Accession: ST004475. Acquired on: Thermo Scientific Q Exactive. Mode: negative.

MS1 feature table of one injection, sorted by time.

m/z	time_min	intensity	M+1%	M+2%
327.486	2.44	1.4e5	-	-
146.867	2.44	1.0e5	-	-
393.278	2.44	6.7e4	-	-
358.980	2.44	5.7e4	-	-
517.989	2.44	4.1e4	-	-
411.983	2.44	4.1e4	-	-
202.929	2.44	3.2e4	-	-
356.983	2.45	1.7e5	-	-
108.920	2.45	1.7e5	-	-
354.986	2.45	1.5e5	-	-
355.985	2.45	1.5e5	-	-
250.976	2.45	1.2e5	-	-
460.993	2.45	1.1e5	-	-
246.982	2.45	1.1e5	-	-
332.478	2.45	6.5e4	-	-
407.989	2.45	5.0e4	-	-
367.243	2.45	4.7e4	-	-
235.006	2.45	4.4e4	-	-
383.485	2.45	4.3e4	-	-
488.492	2.45	4.2e4	-	-
497.659	2.45	4.1e4	-	-
490.489	2.45	4.1e4	-	-
350.995	2.45	4.0e4	-	-
384.483	2.45	3.6e4	-	-
408.988	2.45	3.6e4	-	-
74.940	2.46	3.8e5	-	-
123.949	2.46	3.1e5	-	-
330.481	2.46	2.4e5	-	-
248.979	2.46	2.0e5	-	-
331.480	2.46	1.4e5	-	-
357.982	2.46	9.7e4	-	-
299.986	2.46	8.5e4	-	-
118.001	2.46	6.9e4	-	-
498.990	2.46	5.5e4	-	-
498.325	2.46	5.4e4	-	-
222.010	2.46	4.2e4	-	-
252.974	2.46	4.1e4	-	-
491.488	2.46	3.6e4	-	-
148.864	2.46	3.4e4	-	-
329.483	2.47	3.2e5	-	-
328.484	2.47	2.7e5	-	-
301.983	2.47	2.0e5	-	-
199.970	2.47	1.8e5	-	-
462.990	2.47	1.8e5	35	60
303.980	2.47	1.5e5	-	-
134.866	2.47	1.1e5	-	-
127.944	2.47	1.0e5	-	-
116.004	2.47	1.0e5	-	-
409.986	2.47	6.3e4	44	-
305.977	2.47	5.9e4	-	-
461.991	2.47	5.8e4	-	-
499.656	2.47	5.3e4	-	-
489.491	2.47	5.0e4	-	-
382.486	2.47	4.7e4	-	-
176.953	2.47	4.3e4	-	-
171.004	2.47	4.2e4	-	-
500.322	2.47	4.2e4	-	-
91.967	2.48	1.2e5	-	-
183.999	2.48	6.2e4	-	-
515.992	2.48	6.1e4	29	-
110.917	2.48	5.7e4	-	-
353.987	2.48	5.6e4	-	-
178.950	2.48	5.1e4	-	-
169.007	2.48	4.0e4	-	-
349.996	2.48	3.9e4	-	-
302.981	2.48	3.7e4	-	-
694.667	2.48	3.4e4	-	-
513.995	2.48	3.4e4	37	-
125.946	2.49	3.0e5	-	-
106.923	2.49	1.6e5	-	-
94.991	2.50	7.7e4	-	-
200.931	2.50	6.2e4	-	-
182.002	2.50	5.9e4	-	-
110.899	2.51	5.5e4	-	-
96.922	2.52	2.5e5	-	-
144.870	2.52	1.0e5	-	-
286.968	2.54	3.9e4	-	-
130.957	2.55	1.2e5	-	-
189.040	2.55	9.6e4	-	-
108.902	2.55	8.4e4	-	-
132.954	2.55	4.5e4	-	-
151.061	2.55	3.8e4	-	-
208.991	2.56	6.5e4	-	-
152.002	2.56	5.6e4	-	-
126.905	2.56	5.4e4	-	-
168.914	2.56	5.4e4	-	-
162.023	2.56	5.1e4	-	-
99.009	2.57	1.2e5	-	-
190.037	2.57	8.2e4	-	-
167.989	2.57	7.9e4	-	-
200.961	2.57	5.2e4	-	-
173.004	2.57	4.9e4	-	-
174.964	2.58	2.8e5	-	-
160.935	2.58	1.3e5	-	-
192.959	2.58	1.3e5	-	-
176.961	2.58	8.6e4	-	-
218.031	2.58	7.8e4	-	-
173.968	2.58	6.8e4	-	-
204.043	2.58	6.6e4	-	-
219.027	2.58	5.7e4	-	-
194.956	2.58	4.4e4	-	-
139.985	2.58	3.7e4	-	-
145.014	2.58	3.6e4	-	-
159.939	2.58	3.2e4	-	-
216.981	2.59	2.0e5	-	-
149.024	2.59	1.4e5	-	-
198.954	2.59	1.4e5	-	-
131.014	2.59	1.3e5	-	-
148.028	2.59	8.5e4	-	-
130.017	2.59	8.3e4	-	-
218.993	2.59	8.2e4	-	-
252.942	2.59	6.7e4	-	-
302.066	2.59	6.4e4	-	-
279.039	2.59	6.0e4	-	-
255.822	2.59	4.6e4	-	-
217.997	2.59	4.6e4	-	-
257.819	2.59	4.2e4	-	-
197.958	2.59	3.9e4	-	-
278.938	2.59	3.5e4	-	-
217.035	2.59	3.3e4	-	-
166.835	2.60	2.9e5	-	-
168.832	2.60	1.1e5	-	-
218.965	2.60	7.2e4	-	-
164.838	2.61	2.4e5	-	-
166.836	2.61	2.1e5	-	-
141.071	2.61	1.9e5	-	-
94.965	2.61	1.7e5	-	-
159.905	2.61	3.7e4	-	-
155.911	2.62	3.1e5	14	65
223.029	2.62	2.5e5	-	-
225.026	2.62	2.4e5	-	-
115.004	2.62	9.1e4	-	-
150.887	2.62	7.5e4	-	-
189.034	2.62	5.8e4	-	-
111.947	2.62	5.1e4	-	-
84.022	2.62	4.8e4	-	-
322.077	2.62	4.4e4	-	-
97.965	2.62	4.0e4	-	-
95.952	2.62	3.6e4	-	-
165.981	2.62	3.6e4	-	-
389.291	2.63	3.8e5	22	-
173.009	2.63	3.4e5	-	-
244.100	2.63	2.7e5	-	-
140.963	2.63	2.4e5	-	-
132.900	2.63	1.9e5	-	-
228.009	2.63	1.8e5	-	-
256.077	2.63	1.8e5	-	-
136.862	2.63	1.7e5	-	-
150.056	2.63	1.6e5	-	-
171.831	2.63	1.3e5	-	-
280.076	2.63	9.5e4	-	-
111.009	2.63	9.0e4	-	-
79.957	2.63	9.0e4	-	-
112.988	2.63	8.1e4	-	-
119.976	2.63	7.7e4	-	-
243.103	2.63	7.3e4	-	-
258.055	2.63	7.2e4	-	-
122.976	2.63	6.1e4	-	-
130.992	2.63	5.5e4	-	-
261.055	2.63	5.0e4	-	-
250.048	2.63	4.9e4	-	-
191.857	2.63	4.6e4	-	-
319.056	2.63	4.2e4	-	-
252.045	2.63	3.8e4	-	-
317.059	2.63	3.7e4	-	-
246.913	2.63	3.4e4	-	-
158.847	2.64	2.0e5	-	-
189.861	2.64	1.5e5	-	-
137.892	2.64	1.2e5	-	-
166.833	2.64	1.0e5	-	-
124.988	2.64	9.7e4	-	-
191.859	2.64	9.2e4	-	-
143.868	2.64	5.1e4	-	-
153.056	2.64	3.3e4	-	-
141.070	2.65	3.0e5	-	-
126.905	2.65	3.0e5	-	-
171.832	2.65	2.6e5	-	-
172.842	2.65	2.6e5	-	-
174.839	2.65	2.4e5	-	-
157.087	2.65	2.3e5	-	-
166.051	2.65	1.7e5	-	-
139.998	2.65	1.7e5	-	-
99.009	2.65	1.6e5	-	-
173.829	2.65	1.0e5	-	-
176.836	2.65	9.6e4	-	-
213.052	2.65	9.1e4	-	-
157.863	2.65	9.1e4	-	-
156.866	2.65	7.2e4	-	-
169.070	2.65	5.8e4	-	-
151.874	2.65	5.3e4	-	-
138.056	2.65	4.6e4	-	-
144.075	2.65	3.9e4	-	-
97.000	2.65	3.7e4	-	-
175.840	2.65	3.4e4	-	-
114.020	2.66	7.8e4	-	-
199.895	2.66	5.3e4	-	-
210.842	2.66	4.8e4	-	-
250.145	2.66	3.6e4	-	-
208.845	2.66	3.3e4	-	-
196.811	2.67	1.8e5	-	-
154.869	2.67	9.0e4	-	-
228.026	2.67	6.0e4	-	-
248.973	2.67	5.1e4	-	-
99.020	2.67	3.3e4	-	-
140.994	2.68	3.7e5	-	-
140.964	2.68	3.2e5	-	-
83.001	2.68	7.8e4	-	-
177.845	2.68	6.7e4	-	-
141.994	2.68	5.7e4	-	-
83.050	2.68	5.4e4	-	-
199.714	2.68	5.1e4	-	-
266.804	2.68	4.9e4	-	-
120.988	2.68	4.5e4	-	-
183.992	2.68	3.9e4	-	-
219.855	2.68	3.7e4	-	-
152.884	2.69	7.2e4	-	-
211.036	2.69	4.9e4	-	-
270.798	2.69	4.8e4	-	-
96.962	2.69	3.6e4	-	-
417.322	2.70	1.8e5	29	-
268.801	2.70	7.9e4	-	-
179.842	2.70	6.7e4	-	-
179.038	2.71	1.9e5	-	-
83.001	2.71	6.3e4	-	-
132.820	2.71	4.8e4	-	-
142.991	2.72	1.2e5	-	-
242.042	2.72	7.5e4	-	-
127.997	2.72	6.1e4	-	-
114.031	2.72	4.4e4	-	-
158.871	2.72	3.8e4	-	-
227.016	2.72	3.8e4	-	-
157.037	2.73	2.9e5	-	-
198.892	2.73	4.7e4	-	-
119.947	2.74	3.1e5	-	-
123.859	2.74	5.8e4	-	-
134.816	2.74	5.0e4	-	-
125.855	2.74	4.2e4	-	-
165.837	2.74	4.1e4	-	-
141.071	2.74	3.2e5	-	-
127.001	2.74	2.7e5	-	-
138.860	2.74	2.1e5	-	-
187.861	2.74	1.0e5	-	-
121.944	2.75	9.8e4	-	-
189.858	2.75	7.1e4	-	-
97.029	2.75	6.0e4	-	-
132.917	2.75	5.5e4	-	-
200.889	2.76	3.9e4	-	-
157.994	2.76	3.5e4	-	-
243.160	2.76	3.5e4	-	-
96.962	2.76	3.3e4	-	-
171.103	2.78	2.5e5	11	-
157.872	2.79	2.1e5	-	-
123.946	2.79	6.6e4	-	-
164.139	2.79	6.1e4	-	-
134.915	2.79	5.8e4	-	-
159.103	2.79	4.8e4	-	-
100.004	2.80	5.9e4	-	-
225.796	2.80	5.0e4	-	-
180.926	2.80	3.3e4	-	-
143.915	2.81	6.8e4	-	-
125.854	2.81	4.7e4	-	-
124.984	2.81	4.2e4	-	-
122.035	2.81	4.0e4	-	-
111.020	2.82	2.0e5	-	-
159.869	2.82	8.7e4	-	-
121.032	2.82	7.4e4	-	-
224.803	2.82	6.8e4	-	-
124.905	2.82	5.4e4	-	-
222.937	2.82	5.2e4	-	-
141.030	2.82	3.7e4	-	-
226.801	2.82	3.4e4	-	-
92.034	2.82	3.1e5	-	-
146.908	2.82	2.4e5	-	-
221.800	2.82	9.2e4	-	-
223.798	2.82	9.1e4	-	-
171.027	2.82	4.3e4	-	-
176.002	2.82	3.6e4	-	-
212.835	2.82	3.3e4	-	-
123.989	2.83	6.8e4	-	-
239.060	2.83	5.7e4	-	-
155.010	2.83	5.6e4	-	-
187.042	2.83	4.0e4	-	-
201.025	2.84	1.6e5	-	-
307.112	2.84	1.3e5	19	-
115.021	2.84	1.1e5	-	-
115.004	2.84	1.1e5	-	-
246.981	2.84	7.9e4	-	-
163.908	2.84	3.4e4	-	-
140.964	2.85	3.2e5	-	-
157.871	2.85	1.1e5	-	-
182.922	2.85	1.0e5	-	-
253.031	2.85	8.4e4	-	-
232.975	2.85	6.3e4	-	-
104.043	2.85	5.5e4	-	-
144.992	2.85	4.6e4	-	-
263.012	2.85	3.5e4	-	-
141.071	2.86	3.4e5	-	-
180.923	2.86	3.3e5	-	-
133.031	2.86	1.1e5	-	-
148.906	2.86	9.8e4	-	-
156.912	2.86	8.2e4	-	-
219.077	2.86	7.7e4	-	-
103.025	2.86	6.9e4	-	-
134.915	2.86	5.7e4	-	-
299.006	2.86	3.6e4	-	-
98.949	2.86	3.5e4	-	-
187.107	2.86	3.4e4	-	-
164.042	2.87	1.5e5	-	-
89.051	2.87	1.1e5	-	-
143.991	2.87	1.0e5	-	-
138.988	2.87	9.2e4	-	-
305.023	2.87	5.2e4	-	-
177.039	2.87	4.3e4	-	-
254.015	2.88	1.5e5	-	-
174.992	2.88	7.6e4	-	-
167.016	2.88	5.8e4	-	-
184.919	2.88	4.5e4	-	-
140.963	2.89	3.2e5	-	-
145.087	2.89	6.4e4	-	-
151.023	2.89	3.6e4	-	-
139.897	2.89	3.5e4	-	-
91.030	2.90	3.3e4	-	-
142.023	2.90	3.2e4	-	-
300.106	2.91	7.5e4	-	-
158.989	2.91	5.4e4	-	-
280.978	2.91	3.6e4	-	-
168.013	2.92	1.3e5	-	-
185.118	2.92	9.9e4	-	-
204.970	2.92	6.3e4	-	-
256.986	2.92	4.6e4	-	-
165.038	2.93	3.1e5	-	-
169.087	2.93	1.2e5	-	-
307.095	2.93	7.8e4	-	-
218.208	2.93	6.8e4	-	-
165.068	2.93	4.6e4	-	-
219.101	2.94	3.5e4	-	-
244.100	2.95	3.5e5	-	-
146.082	2.95	2.0e5	-	-
243.103	2.95	9.1e4	-	-
133.051	2.95	6.5e4	-	-
437.214	2.95	6.3e4	-	-
222.030	2.95	5.7e4	-	-
249.049	2.95	5.7e4	-	-
88.015	2.95	3.5e4	-	-
140.963	2.96	3.3e5	-	-
175.025	2.96	1.5e5	-	-
165.069	2.96	6.8e4	-	-
216.088	2.96	4.7e4	-	-
182.920	2.96	4.5e4	-	-
142.066	2.96	4.3e4	-	-
105.046	2.96	3.8e4	-	-
118.030	2.96	3.5e4	-	-
143.021	2.97	2.5e5	-	-
160.935	2.97	1.5e5	-	-
88.040	2.97	1.2e5	-	-
285.086	2.97	1.1e5	-	-
177.077	2.97	1.0e5	-	-
158.061	2.97	8.1e4	-	-
136.040	2.97	6.9e4	-	-
122.025	2.97	6.8e4	-	-
340.034	2.97	5.2e4	-	-
328.078	2.97	5.1e4	-	-
159.939	2.97	4.8e4	-	-
118.993	2.97	3.6e4	-	-
227.092	2.97	3.5e4	-	-
153.017	2.97	3.3e4	-	-
179.038	2.98	2.1e5	-	-
199.097	2.98	1.8e5	-	-
236.005	2.98	6.2e4	-	-
157.077	2.98	5.4e4	-	-
216.041	2.98	5.3e4	-	-
85.004	2.98	3.4e4	-	-
234.976	2.99	2.4e5	-	-
162.056	2.99	2.3e5	-	-
116.051	2.99	1.3e5	-	-
236.971	2.99	1.0e5	-	-
118.066	2.99	4.9e4	-	-
72.009	2.99	3.9e4	-	-
114.936	3.00	3.4e5	-	-
164.140	3.00	1.6e5	-	-
144.045	3.00	1.3e5	-	-
164.005	3.00	1.2e5	-	-
103.957	3.00	1.2e5	-	-
181.009	3.00	8.3e4	-	-
295.050	3.00	6.7e4	-	-
105.955	3.00	6.4e4	-	-
165.069	3.00	6.0e4	-	-
141.056	3.00	6.0e4	-	-
151.026	3.00	4.8e4	-	-
139.015	3.00	3.6e4	-	-
165.056	3.01	7.4e4	-	-
191.092	3.01	4.0e4	-	-
144.067	3.02	5.7e4	-	-
139.020	3.02	5.2e4	-	-
322.069	3.04	1.5e5	-	-
208.985	3.05	2.2e5	-	-
74.024	3.05	6.8e4	-	-
229.144	3.05	4.6e4	-	-
187.861	3.05	4.3e4	-	-
341.076	3.05	4.2e4	-	-
